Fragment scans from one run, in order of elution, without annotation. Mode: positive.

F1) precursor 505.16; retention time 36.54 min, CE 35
LARGE (above 20% of base peak)	253.17 329.22
MEDIUM (5-20%)	347.15 358.39 407.38 426.28 444.99 446.35 486.27
SMALL (below 5%)	325.17 367.31 385.09 396.34 414.75 460.23 470.31 487.46

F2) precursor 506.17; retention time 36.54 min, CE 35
LARGE (above 20% of base peak)	263.19
MEDIUM (5-20%)	252.99 254.20 263.80 289.30 307.34 425.40
SMALL (below 5%)	147.17 251.23 308.27 330.33 379.64 446.79 460.12 483.26 488.61

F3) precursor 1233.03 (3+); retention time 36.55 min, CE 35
LARGE (above 20% of base peak)	718.31 865.79 1086.75 1211.20 1349.19 1365.89 1366.62 1416.75 1489.74
MEDIUM (5-20%)	421.12 544.25 650.47 700.23 1004.22 1077.84 1092.69 1204.54 1261.67 1272.55 1274.16 1281.72 1580.35 1589.62 1638.26 1690.57
SMALL (below 5%)	392.33 853.24 1141.92

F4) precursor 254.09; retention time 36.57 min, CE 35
LARGE (above 20% of base peak)	151.19 152.20 239.22
MEDIUM (5-20%)	129.19 130.21 167.49 186.39 198.02 226.24
SMALL (below 5%)	108.20 142.40 155.05 165.31 168.22 170.30 180.25 185.14 208.14 225.25 236.46 238.13

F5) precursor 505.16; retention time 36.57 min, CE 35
LARGE (above 20% of base peak)	253.14 329.20 445.34
MEDIUM (5-20%)	309.42 321.36 323.43 346.82 352.91 488.43
SMALL (below 5%)	166.12 249.27 269.21 324.54 330.39 364.28 390.24 398.90 425.25 446.51 458.97 466.50 469.24 475.44

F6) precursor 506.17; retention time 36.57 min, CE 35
LARGE (above 20% of base peak)	253.07 254.13 263.13
MEDIUM (5-20%)	263.84 289.16 307.60 329.06 330.16
SMALL (below 5%)	147.21 270.90 283.23 293.02 326.21 335.26 344.26 381.63 390.31 425.10 445.77 470.35 496.47

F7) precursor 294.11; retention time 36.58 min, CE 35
LARGE (above 20% of base peak)	234.05 248.65 249.26 276.10
MEDIUM (5-20%)	132.30 151.27 178.96 210.50 266.39 271.80 273.17 281.88 285.23
SMALL (below 5%)	93.36 112.37 118.22 133.16 134.32 166.21 184.18 194.26 213.12 237.34 238.24 241.32 258.19 264.05 267.26

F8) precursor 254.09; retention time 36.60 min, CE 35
LARGE (above 20% of base peak)	151.15 152.12 183.20 226.22 239.13
MEDIUM (5-20%)	105.25 130.31 168.10 182.59 194.50 225.23 240.02 253.75
SMALL (below 5%)	153.38 167.39 185.52 227.28

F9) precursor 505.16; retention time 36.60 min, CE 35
LARGE (above 20% of base peak)	253.21 329.05
MEDIUM (5-20%)	279.30 367.42 415.40 444.98 445.69 446.30 462.47 496.71
SMALL (below 5%)	183.97 222.97 325.23 330.31 447.10 461.28 473.56 485.07 487.31

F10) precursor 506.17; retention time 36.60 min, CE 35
LARGE (above 20% of base peak)	253.12 254.25 263.30
MEDIUM (5-20%)	307.24 330.23 353.12 425.17
SMALL (below 5%)	182.16 289.38 293.06 319.22 325.77 329.40 364.57 370.01 381.27 390.02 497.93

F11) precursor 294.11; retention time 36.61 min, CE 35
LARGE (above 20% of base peak)	234.16 249.05 273.21 276.21
MEDIUM (5-20%)	95.32 222.15 241.23 248.01 252.27 253.77 279.11 281.72
SMALL (below 5%)	119.19 145.52 154.25 170.02 175.26 213.20 226.28 231.12 232.06 240.25 247.26 253.10 258.25 273.95 277.27

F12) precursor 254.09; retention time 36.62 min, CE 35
LARGE (above 20% of base peak)	151.14 152.16
MEDIUM (5-20%)	238.18 239.14
SMALL (below 5%)	104.27 115.37 129.33 153.21 166.17 167.12 172.36 181.33 185.17 186.03 197.09 198.28 225.26 225.99 240.26

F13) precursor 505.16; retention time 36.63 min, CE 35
LARGE (above 20% of base peak)	253.15 329.08 445.18
MEDIUM (5-20%)	346.99 370.74 377.25 444.28 446.24 463.11 470.29 474.78 487.41 496.52
SMALL (below 5%)	184.12 233.16 248.93 310.29 322.42 351.29 365.42 399.05 438.95 486.37

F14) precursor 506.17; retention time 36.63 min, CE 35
LARGE (above 20% of base peak)	253.10 254.11 263.29
MEDIUM (5-20%)	177.26 293.34 307.15 329.16 330.11 384.74 497.30
SMALL (below 5%)	184.16 203.00 223.93 282.86 289.07 349.31 446.35 448.27 469.50 488.37

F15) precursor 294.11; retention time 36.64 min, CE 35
LARGE (above 20% of base peak)	249.02 273.02
MEDIUM (5-20%)	276.12
SMALL (below 5%)	107.48 118.36 128.86 172.51 173.17 227.23 229.91 233.93 238.93 245.08 253.23

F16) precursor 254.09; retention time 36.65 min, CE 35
LARGE (above 20% of base peak)	151.21 152.23
MEDIUM (5-20%)	197.23 225.21 226.13 238.10 239.22 240.17
SMALL (below 5%)	104.25 106.38 129.11 130.27 141.29 157.21 167.22 168.29 180.26 185.37 186.33 198.42

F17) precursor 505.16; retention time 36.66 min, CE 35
LARGE (above 20% of base peak)	253.06 329.07
MEDIUM (5-20%)	446.34
SMALL (below 5%)	326.17 339.45 445.34 487.00

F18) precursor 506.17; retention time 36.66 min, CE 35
LARGE (above 20% of base peak)	253.20 254.14 263.06 263.79 329.25 330.24
MEDIUM (5-20%)	147.32 163.37 184.35 217.31 267.16 289.24 311.81 327.05 348.87 350.71 355.92 358.35 362.09 372.48 404.22 447.15 460.46 474.39 491.25
SMALL (below 5%)	308.42 344.10 429.61

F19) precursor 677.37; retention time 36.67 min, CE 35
LARGE (above 20% of base peak)	252.32 313.53 407.28 425.23 465.49 551.25 594.47
MEDIUM (5-20%)	256.34 274.43 283.18 293.47 363.07 406.06 556.40 631.41 645.25 659.71

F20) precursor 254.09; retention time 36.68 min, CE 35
LARGE (above 20% of base peak)	151.14 152.17
MEDIUM (5-20%)	129.18 180.32 238.18 239.16
SMALL (below 5%)	105.44 130.34 153.24 169.35 185.22 197.01 198.34 225.19 226.20 240.14

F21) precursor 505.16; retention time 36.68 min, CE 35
LARGE (above 20% of base peak)	253.23 329.28
MEDIUM (5-20%)	328.62
SMALL (below 5%)	294.06 358.18 433.17 434.90 445.27 457.94 461.11 470.16 486.20 487.43

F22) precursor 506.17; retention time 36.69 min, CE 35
LARGE (above 20% of base peak)	253.21 254.29 263.34 487.56
MEDIUM (5-20%)	193.23 194.01 228.84 283.34 310.28 329.17 329.98 361.97 378.34 409.45 472.91 473.97 486.83 491.99
SMALL (below 5%)	250.45 306.09 325.23 348.33 432.53 434.55 437.37 460.02 475.00 496.71

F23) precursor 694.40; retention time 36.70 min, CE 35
LARGE (above 20% of base peak)	352.99 353.64 441.95 514.42 588.21 650.50 659.20 676.37
MEDIUM (5-20%)	261.41 264.22 290.87 335.32 347.25 375.18 553.49 609.25 631.09 662.45 667.29 677.21 685.70
SMALL (below 5%)	552.77

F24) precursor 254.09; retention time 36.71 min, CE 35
LARGE (above 20% of base peak)	151.18 152.25
MEDIUM (5-20%)	129.16 198.10 226.20 237.94 239.17
SMALL (below 5%)	103.32 147.33 165.21 166.24 167.19 179.40 225.34 232.73

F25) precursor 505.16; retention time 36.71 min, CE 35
LARGE (above 20% of base peak)	253.19 329.10
MEDIUM (5-20%)	343.73 347.14 427.04 437.55 445.32 453.99 458.54 461.58 487.46 496.03
SMALL (below 5%)	151.35 188.42 199.22 233.59 314.14 369.38 383.93 411.72 419.45 425.31 430.74 446.47 455.50 457.13 459.19 485.23

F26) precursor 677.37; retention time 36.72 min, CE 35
LARGE (above 20% of base peak)	353.18 404.31 425.02 553.49 596.26 659.34
MEDIUM (5-20%)	206.17 266.18 281.50 371.15 447.16 465.34 515.37 522.57 594.25 617.06
SMALL (below 5%)	623.87

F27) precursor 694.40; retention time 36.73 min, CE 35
LARGE (above 20% of base peak)	243.34 261.19 353.34 514.09 514.94 659.17
MEDIUM (5-20%)	310.92 321.05 324.95 335.31 497.28 663.20 676.79 677.64
SMALL (below 5%)	279.16 424.52 484.51 510.48 523.73 623.13 646.15 662.26 685.95

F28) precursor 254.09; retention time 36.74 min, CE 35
LARGE (above 20% of base peak)	151.12 152.20
MEDIUM (5-20%)	179.54 225.53 226.37 238.17 239.23 240.17
SMALL (below 5%)	103.30 104.36 105.31 129.25 130.11 153.25 156.27 167.29 168.10 175.83 182.37 197.33 208.45

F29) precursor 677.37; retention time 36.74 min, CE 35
LARGE (above 20% of base peak)	277.06 358.72 383.19 395.40 493.68 550.39 564.19 566.46 603.62 630.65 636.50 638.29 641.31 645.02 649.57 663.67
MEDIUM (5-20%)	413.35 425.38 497.57 565.42 583.22

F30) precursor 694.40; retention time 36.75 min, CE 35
LARGE (above 20% of base peak)	348.35 353.13 472.48 479.23 498.81 514.53 613.88 659.39 663.52
MEDIUM (5-20%)	261.13 279.30 321.00 335.33 347.04 352.21 404.78 441.75 497.07 513.05 522.94 553.43 555.52 566.55 582.39 604.09 632.99 634.43 677.29

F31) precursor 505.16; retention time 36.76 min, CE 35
LARGE (above 20% of base peak)	329.03
MEDIUM (5-20%)	253.02 320.92 347.28 353.59 367.11 376.83 423.31 434.80 445.31 447.49 458.67 462.41 483.24 485.30 486.45
SMALL (below 5%)	157.46 215.15 232.15 265.41 282.46 303.43 378.38 384.29 413.56 446.40 449.33 488.53

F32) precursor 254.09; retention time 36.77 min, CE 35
LARGE (above 20% of base peak)	151.16 152.17
MEDIUM (5-20%)	129.22 185.40 197.23 225.34 238.13 239.11
SMALL (below 5%)	103.34 130.22 153.45 166.17 167.34 169.52 179.15 236.33 240.09

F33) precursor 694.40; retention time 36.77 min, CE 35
LARGE (above 20% of base peak)	294.17 348.16 353.16 442.30 445.25 483.26 514.40 553.70 555.13 559.39 584.64 592.88 618.96 622.51 634.34 650.95 659.62
MEDIUM (5-20%)	243.15 261.21 308.32 436.24 453.02 470.20 531.14 562.06 591.60 663.34 665.98

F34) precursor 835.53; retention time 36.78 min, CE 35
LARGE (above 20% of base peak)	695.99 696.79 739.35 752.91 794.32 802.99 817.43
MEDIUM (5-20%)	407.32 455.37 476.66 548.17 549.85 572.35 573.10 575.40 681.65 722.05 771.87 781.17 782.00 785.98 808.25 809.68 816.81 818.45 822.75 825.94 826.61

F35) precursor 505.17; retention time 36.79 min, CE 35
LARGE (above 20% of base peak)	329.09
MEDIUM (5-20%)	215.28 252.95 392.89 415.40 424.43 432.94 434.68 445.17 446.24 447.20 459.36 481.70 485.42 488.36 490.03 496.30
SMALL (below 5%)	310.06 325.72 343.42 346.65 377.27 386.14 433.93 436.58 442.99 469.12 477.42

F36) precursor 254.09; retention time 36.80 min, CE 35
LARGE (above 20% of base peak)	151.23 152.25
MEDIUM (5-20%)	129.18 238.15 239.14
SMALL (below 5%)	123.23 130.11 153.08 169.15 172.14 179.09 180.09 183.18 195.34 197.08 198.08 226.09 235.21 240.23

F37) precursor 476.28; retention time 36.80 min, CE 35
LARGE (above 20% of base peak)	335.28
SMALL (below 5%)	458.14

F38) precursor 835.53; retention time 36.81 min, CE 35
LARGE (above 20% of base peak)	548.10 682.24 696.10 753.14 794.18 802.86 817.66 822.14
MEDIUM (5-20%)	317.08 415.00 455.14 675.39 697.44 732.96 736.38 738.88 740.32 744.38 760.83 772.31 780.41 794.93 803.70 812.07 818.40 825.93
SMALL (below 5%)	785.52 799.84

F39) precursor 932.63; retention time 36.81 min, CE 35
LARGE (above 20% of base peak)	493.80 532.48 592.01 602.99 606.15 654.39 681.23 682.27 734.52 770.08 891.01 904.40
MEDIUM (5-20%)	655.13 675.29 752.21 914.50

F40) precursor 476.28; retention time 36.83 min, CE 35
LARGE (above 20% of base peak)	335.28
SMALL (below 5%)	458.23

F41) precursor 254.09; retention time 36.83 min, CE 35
LARGE (above 20% of base peak)	151.13 152.26
MEDIUM (5-20%)	129.32 226.05 238.21 239.19
SMALL (below 5%)	103.14 104.24 130.22 167.46 185.32 186.46 194.20 225.30 236.18

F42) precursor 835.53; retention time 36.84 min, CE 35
LARGE (above 20% of base peak)	542.93 682.80 695.69 696.38 752.74 753.50 794.14 794.89 802.93 804.03 817.35 818.30
MEDIUM (5-20%)	347.11 473.34 490.85 548.09 572.76 609.70 626.52 666.14 687.20 689.57 738.89 744.53 813.01 821.67 825.37 826.56

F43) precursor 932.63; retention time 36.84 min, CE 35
LARGE (above 20% of base peak)	291.06 654.50 655.51 770.48 816.67 835.95 896.60 905.84 914.57
MEDIUM (5-20%)	333.27

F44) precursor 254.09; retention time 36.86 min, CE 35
LARGE (above 20% of base peak)	151.22 152.25
MEDIUM (5-20%)	129.32 130.19 154.23 167.18 238.04 239.16
SMALL (below 5%)	77.24 103.14 141.58 185.22 195.61 197.22 208.10 224.98 226.08 237.43

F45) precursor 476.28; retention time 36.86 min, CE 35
LARGE (above 20% of base peak)	335.27
SMALL (below 5%)	458.21

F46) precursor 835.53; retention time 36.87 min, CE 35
LARGE (above 20% of base peak)	681.75 696.17 696.88 752.76 753.62 794.27 803.12
MEDIUM (5-20%)	289.99 308.37 373.91 380.29 424.37 463.71 479.36 503.21 548.03 583.09 606.60 641.85 682.44 683.33 697.53 739.19 750.01 785.61 788.95 802.52 817.32

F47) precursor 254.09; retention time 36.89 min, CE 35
LARGE (above 20% of base peak)	151.13 152.21
MEDIUM (5-20%)	129.16 167.23 225.31 226.28 238.12 239.25
SMALL (below 5%)	130.11 168.99 179.19 185.26 195.93 197.30 235.90 240.21

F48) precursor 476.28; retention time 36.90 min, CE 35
LARGE (above 20% of base peak)	335.24
SMALL (below 5%)	458.16

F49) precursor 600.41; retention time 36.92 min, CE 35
LARGE (above 20% of base peak)	507.27 508.32 581.38 582.36
MEDIUM (5-20%)	209.28 221.13 281.03 563.39 564.36
SMALL (below 5%)	207.18 222.28 225.20 233.30 247.21 282.34 286.16 287.30 299.22 364.26 365.34 374.42 377.23 378.37 391.18 392.28 441.35 490.42 494.31

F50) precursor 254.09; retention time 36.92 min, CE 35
LARGE (above 20% of base peak)	151.13 152.24
MEDIUM (5-20%)	129.29 225.88 238.20 239.15
SMALL (below 5%)	130.32 133.04 147.35 154.43 167.29 179.27 185.30 223.08 224.87 240.17

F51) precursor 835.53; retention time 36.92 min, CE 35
LARGE (above 20% of base peak)	548.49 682.26 696.66 752.97 793.86 803.09
MEDIUM (5-20%)	472.08 556.93 579.17 651.51 673.30 731.49 752.16 753.95 780.82 785.66 795.37 804.25 810.48 814.28 817.35 821.16 826.52
SMALL (below 5%)	455.14 573.24 601.58 709.56 808.46

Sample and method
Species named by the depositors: Spinacia oleracea
Instrument: LTQ-FT (Thermo Fisher Scientific)
Sample: organism: Spinacia oleracea; tissue: leaf; cultivar: Nihon
Dataset: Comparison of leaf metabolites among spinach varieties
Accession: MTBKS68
